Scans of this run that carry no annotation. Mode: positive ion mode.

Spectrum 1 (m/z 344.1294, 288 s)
(111.0426,88)
(145.0106,84)
(155.0704,233)
(156.0744,84)
(160.0502,64)
(163.0267,84)
(203.0219,63)
(214.0812,68)
(229.0425,91)
(236.0821,87)
(251.0770,303)
(253.0623,52)
(254.0993,52)
(273.0647,254)
(291.0744,91)
(322.1176,129)
(342.2578,52)
(344.1304,1000)

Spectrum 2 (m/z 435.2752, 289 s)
(81.0671,554)
(97.0971,508)
(118.0947,585)
(134.1053,446)
(139.0494,569)
(154.0631,477)
(188.0857,415)
(195.0647,415)
(220.9446,431)
(227.1176,523)
(249.1178,431)
(262.2071,477)
(364.1273,477)
(404.1843,446)
(410.6761,400)
(417.2644,446)
(427.8546,585)
(433.2256,1000)

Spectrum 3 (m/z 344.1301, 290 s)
(127.0784,122)
(155.0683,257)
(156.0720,164)
(209.0497,182)
(213.0829,164)
(214.0811,196)
(236.0810,131)
(241.2298,126)
(255.1705,135)
(257.0700,131)
(261.1314,131)
(273.0609,117)
(274.0669,154)
(285.2087,145)
(291.0759,238)
(292.0773,178)
(299.1099,131)
(344.1310,1000)

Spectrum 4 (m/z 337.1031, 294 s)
(156.1142,214)
(162.0746,131)
(173.1598,136)
(189.0210,102)
(219.0926,175)
(221.1490,117)
(222.0769,102)
(226.0415,131)
(281.9226,92)
(283.0841,92)
(298.1495,126)
(303.2362,136)
(307.1885,97)
(319.2274,131)
(319.3377,146)
(335.2209,131)
(335.2654,107)
(337.1035,1000)

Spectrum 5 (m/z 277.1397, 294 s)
(107.0908,349)
(157.1186,211)
(179.0370,284)
(211.2031,229)
(217.0810,220)
(223.1228,156)
(240.2063,257)
(260.9382,239)
(266.1431,165)
(277.1374,1000)

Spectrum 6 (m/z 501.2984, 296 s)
(109.0991,157)
(127.1102,183)
(155.0287,167)
(176.1073,162)
(213.0420,152)
(233.9938,198)
(303.1357,157)
(305.2520,274)
(325.1109,173)
(333.8077,173)
(338.1589,162)
(389.2001,162)
(404.8694,223)
(424.8325,173)
(484.2534,208)
(485.3025,188)
(498.7265,213)
(501.2980,1000)

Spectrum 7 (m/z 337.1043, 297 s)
(120.0201,181)
(143.0669,155)
(167.1078,174)
(169.0105,181)
(175.1467,219)
(203.9161,174)
(233.8934,187)
(237.1452,142)
(261.0575,174)
(261.1476,206)
(263.0885,181)
(266.1596,142)
(283.1480,161)
(295.1828,174)
(300.9071,219)
(335.1930,194)
(335.3087,206)
(337.1039,1000)

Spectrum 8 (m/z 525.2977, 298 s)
(117.0800,158)
(141.1303,149)
(143.1075,167)
(162.0191,224)
(171.1194,145)
(181.0734,145)
(185.1344,158)
(214.1700,175)
(242.0682,171)
(253.1451,154)
(266.1272,184)
(345.2567,167)
(391.4786,211)
(424.8206,154)
(440.1561,149)
(507.2876,149)
(508.2660,290)
(525.2989,1000)

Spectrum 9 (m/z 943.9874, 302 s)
(137.0548,260)
(190.0958,244)
(233.0716,269)
(291.1657,210)
(350.1728,193)
(356.2787,378)
(395.1867,244)
(423.2863,210)
(439.6626,235)
(475.2645,193)
(599.5564,353)
(615.1433,370)
(768.9649,210)
(812.2450,202)
(885.4503,252)
(941.2595,445)
(941.5527,227)
(943.9923,1000)

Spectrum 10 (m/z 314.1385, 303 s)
(107.0866,188)
(125.0952,194)
(129.0933,244)
(140.0129,188)
(149.0546,250)
(161.0975,175)
(174.0914,200)
(189.1179,500)
(213.0441,188)
(227.0610,219)
(227.1297,188)
(245.0666,406)
(249.0639,431)
(263.0816,650)
(267.2522,194)
(293.1469,206)
(302.0929,188)
(314.1411,1000)

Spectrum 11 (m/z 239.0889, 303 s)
(109.0617,113)
(113.0511,132)
(127.0739,145)
(141.1273,132)
(163.0802,195)
(166.0590,233)
(201.0793,107)
(221.0424,226)
(221.1638,113)
(227.0997,164)
(239.0872,1000)

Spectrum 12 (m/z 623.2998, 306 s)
(119.0860,208)
(133.1064,203)
(172.0584,223)
(205.0894,168)
(252.9327,228)
(277.1383,173)
(424.2543,163)
(443.1986,163)
(512.7442,168)
(537.1949,173)
(545.2191,198)
(551.5895,163)
(612.8198,223)
(616.8442,213)
(620.3784,257)
(621.3442,218)
(621.4059,198)
(623.3046,1000)

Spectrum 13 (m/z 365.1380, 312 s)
(83.0479,47)
(107.0866,47)
(140.1119,49)
(194.1258,53)
(233.1507,42)
(238.9825,43)
(263.8706,49)
(265.1086,54)
(268.2633,1000)
(269.2659,248)
(305.6790,45)
(311.2191,59)
(329.2281,46)
(330.6570,45)
(342.1329,40)
(342.6893,40)
(363.1766,60)
(365.1381,100)

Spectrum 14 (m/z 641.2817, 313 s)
(180.9741,126)
(227.0607,177)
(227.1287,465)
(245.0708,340)
(249.1400,167)
(256.2117,140)
(280.1166,135)
(301.1004,242)
(452.3385,153)
(453.1267,158)
(453.1776,293)
(465.2588,130)
(471.1866,470)
(520.9612,149)
(595.1470,135)
(625.3557,172)
(639.3141,209)
(641.2883,1000)

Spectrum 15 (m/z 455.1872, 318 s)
(135.0803,245)
(189.1142,217)
(217.1104,301)
(227.0607,259)
(245.1638,231)
(252.0886,217)
(273.0621,210)
(275.2119,217)
(335.3887,259)
(338.8844,231)
(360.0387,224)
(360.6624,238)
(410.2043,231)
(452.1563,238)
(452.6835,727)
(453.1821,406)
(453.6714,336)
(455.1849,1000)

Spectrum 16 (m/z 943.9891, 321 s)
(119.0859,219)
(176.0702,252)
(286.0537,269)
(322.2482,294)
(325.1755,328)
(371.2453,252)
(517.2857,244)
(549.2389,227)
(672.3878,227)
(695.7947,227)
(740.9071,227)
(743.9621,227)
(774.2921,235)
(803.9459,244)
(809.4607,235)
(819.8282,235)
(935.3120,252)
(943.9894,1000)

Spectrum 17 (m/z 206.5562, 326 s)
(105.0335,1000)
(105.0929,69)
(106.0373,156)
(160.1082,127)
(160.9902,231)
(178.9999,589)
(179.9734,75)
(182.9916,179)
(189.0402,133)
(195.0442,162)
(196.0561,185)
(197.0106,619)
(197.0529,179)
(200.9860,104)
(204.0553,173)
(205.0179,127)

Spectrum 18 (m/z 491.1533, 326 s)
(114.1250,195)
(149.0576,414)
(160.9888,253)
(161.0798,172)
(164.1194,207)
(181.0651,167)
(203.0750,178)
(255.1194,195)
(267.1154,224)
(334.0960,1000)
(335.0956,316)
(335.1662,241)
(353.0781,167)
(358.2534,195)
(363.1969,184)
(371.0854,172)
(373.0817,172)
(389.0821,253)

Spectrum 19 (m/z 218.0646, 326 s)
(94.0600,154)
(105.0133,198)
(105.0330,698)
(105.1133,80)
(160.9890,265)
(179.0019,358)
(188.1486,117)
(195.0489,432)
(197.0102,358)
(198.0185,117)
(200.9267,167)
(204.0510,204)
(205.0179,136)
(215.0228,1000)
(216.0259,235)

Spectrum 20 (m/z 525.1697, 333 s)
(109.0640,82)
(149.0599,66)
(214.0582,109)
(239.0909,69)
(247.8722,90)
(283.1585,66)
(287.1604,90)
(337.2743,128)
(365.2275,88)
(378.8477,80)
(389.2443,80)
(401.1644,82)
(437.0829,80)
(486.2343,72)
(499.2037,80)
(520.5261,74)
(522.2496,93)
(525.1756,1000)

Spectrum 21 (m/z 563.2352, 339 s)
(109.0992,277)
(210.1857,348)
(249.1494,312)
(260.1700,330)
(271.0815,241)
(271.1372,241)
(312.2143,259)
(339.2585,268)
(349.1974,295)
(403.2204,348)
(511.1850,268)
(524.0340,339)
(526.9146,286)
(548.4368,375)
(560.7354,714)
(561.2333,250)
(561.3505,366)
(563.2420,1000)

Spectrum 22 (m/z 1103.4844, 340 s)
(287.0381,196)
(351.1574,129)
(377.1277,134)
(433.2515,129)
(470.0000,160)
(498.2450,129)
(540.2313,155)
(649.1938,144)
(757.3461,139)
(885.4683,201)
(914.4061,150)
(925.6534,139)
(965.2509,180)
(973.7832,180)
(1017.4586,134)
(1052.5408,144)
(1086.3790,144)
(1103.4854,1000)

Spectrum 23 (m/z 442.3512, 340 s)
(85.0305,108)
(85.0452,151)
(97.1010,100)
(121.1002,108)
(123.1204,100)
(125.0993,100)
(145.0468,112)
(177.0388,112)
(204.1208,96)
(235.1284,100)
(242.0215,127)
(245.2386,135)
(294.2014,108)
(315.0779,112)
(357.1650,100)
(416.7441,100)
(426.9984,100)
(442.3530,1000)

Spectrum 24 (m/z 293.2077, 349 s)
(97.1032,167)
(107.0848,240)
(151.0479,193)
(151.0993,167)
(155.8881,113)
(156.9766,173)
(160.0606,180)
(181.0199,187)
(247.2046,100)
(251.0646,187)
(257.0894,200)
(264.0878,140)
(275.1992,147)
(283.1281,93)
(283.2689,213)
(293.2071,1000)

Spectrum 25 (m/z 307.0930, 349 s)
(81.0709,339)
(115.0654,542)
(121.1004,525)
(134.0133,339)
(163.0738,475)
(165.0983,407)
(207.0942,525)
(213.2430,339)
(224.0374,305)
(259.1691,475)
(261.0448,305)
(289.1343,339)
(291.1936,542)
(291.2274,559)
(304.0731,288)
(305.0705,593)
(305.1992,407)
(307.0959,1000)

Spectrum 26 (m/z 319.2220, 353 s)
(175.1361,143)
(209.0410,244)
(265.1792,134)
(269.3007,177)
(279.0643,202)
(301.2110,92)
(309.1288,168)
(319.2252,1000)

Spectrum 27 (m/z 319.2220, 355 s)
(173.1179,283)
(192.0228,217)
(222.1601,117)
(229.0064,125)
(259.0501,150)
(263.0528,192)
(266.9170,50)
(271.0421,183)
(277.1481,250)
(277.2111,192)
(279.2107,200)
(291.0129,108)
(301.1711,258)
(301.2077,217)
(302.2072,67)
(317.1316,167)
(317.2167,192)
(319.2227,1000)

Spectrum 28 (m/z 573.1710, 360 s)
(212.1359,48)
(245.1618,56)
(289.2046,41)
(313.2668,39)
(314.1098,60)
(340.1463,42)
(365.1234,41)
(389.4157,57)
(401.1430,41)
(406.9272,54)
(407.2768,48)
(451.1283,44)
(499.2686,45)
(505.2223,56)
(511.0761,45)
(555.3694,42)
(571.3131,53)
(573.1733,1000)

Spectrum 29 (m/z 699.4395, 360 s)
(177.1234,96)
(195.0923,96)
(246.0686,96)
(247.1664,119)
(282.0694,96)
(318.1853,115)
(337.2070,107)
(476.3240,111)
(511.3372,123)
(513.3161,103)
(571.0122,115)
(609.1416,130)
(615.3898,96)
(681.4316,115)
(688.8878,134)
(696.4125,134)
(697.4205,149)
(699.4460,1000)

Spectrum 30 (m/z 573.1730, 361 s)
(135.0850,70)
(137.9703,88)
(153.1303,83)
(157.0887,93)
(261.1120,73)
(275.1360,80)
(292.0024,88)
(313.2707,90)
(325.1864,70)
(374.1982,70)
(381.0953,135)
(385.6723,73)
(415.2356,73)
(528.4881,100)
(535.3684,80)
(557.0186,85)
(562.5644,75)
(573.1735,1000)

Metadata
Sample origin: Homo sapiens
Instrument: maXis
Material: skin swab, armpit
Method: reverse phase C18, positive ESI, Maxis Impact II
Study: Lululemon clothes study
Tags: clothes, beauty
Accession: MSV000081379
